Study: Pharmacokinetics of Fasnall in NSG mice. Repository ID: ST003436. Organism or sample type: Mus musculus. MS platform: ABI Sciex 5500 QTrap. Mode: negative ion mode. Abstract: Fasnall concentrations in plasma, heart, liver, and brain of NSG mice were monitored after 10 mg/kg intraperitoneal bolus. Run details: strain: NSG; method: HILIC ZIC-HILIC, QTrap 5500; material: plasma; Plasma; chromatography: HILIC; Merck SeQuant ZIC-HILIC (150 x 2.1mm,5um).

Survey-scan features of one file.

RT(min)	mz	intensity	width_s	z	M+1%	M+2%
0.94	269.249	1.1e3	15	-	-	-
1.34	227.202	1.9e4	14	-	-	-
1.34	78.960	1.8e2	20	-	-	-
1.36	253.217	4.5e4	21	-	-	-
1.44	269.249	1.3e4	15	-	-	-
1.47	143.108	3.5e4	13	-	-	-
1.53	255.230	1.6e5	29	-	-	-
2.49	227.202	2.2e3	18	-	-	-
2.62	88.052	1.3e4	22	-	-	-
3.05	87.009	1.0e7	14	-	-	-
3.05	71.014	1.7e5	12	-	-	-
3.09	73.030	4.4e4	35	-	-	-
3.29	59.015	4.8e4	73	-	-	-
3.69	147.045	2.4e5	14	-	-	-
3.99	62.033	3.0e6	73	-	-	-
3.99	59.014	4.3e5	73	-	-	-
4.44	78.960	8.0e2	10	-	-	-
4.49	44.998	1.0e6	122	-	-	-
4.58	78.960	2.0e3	12	-	-	-
4.80	120.012	3.6e4	6	-	-	-
5.23	78.960	2.9e2	6	-	-	-
5.33	78.960	2.9e2	11	-	-	-
5.61	78.960	3.5e2	16	-	-	-
5.93	99.009	2.5e3	9	-	-	-
5.96	120.012	2.8e4	9	-	-	-
6.02	78.960	2.9e2	23	-	-	-
6.24	102.056	2.3e4	11	-	-	-
6.33	79.957	1.3e6	9	-	-	-
6.39	87.009	6.1e3	13	-	-	-
6.45	88.040	1.2e4	15	-	-	-
6.54	128.035	1.0e4	13	-	-	-
6.67	73.033	1.5e6	11	-	-	-
6.67	99.009	2.0e5	9	-	-	-
6.67	115.004	3.2e3	6	-	-	-
6.76	78.960	1.2e2	25	-	-	-
6.89	102.056	5.9e3	10	-	-	-
6.95	78.960	1.2e2	25	-	-	-
7.05	120.012	2.1e4	14	-	-	-
7.08	74.007	6.1e3	16	-	-	-
7.11	120.012	2.0e4	8	-	-	-
7.21	71.014	3.4e5	10	-	-	-
7.25	115.004	1.1e6	10	-	-	-
7.25	71.014	2.9e5	12	-	-	-
7.45	79.957	4.8e3	10	-	-	-
7.96	173.009	2.3e3	23	-	-	-
8.11	111.009	1.9e4	27	-	-	-
8.52	173.009	7.2e4	33	-	-	-
8.58	111.009	7.7e5	26	-	-	-
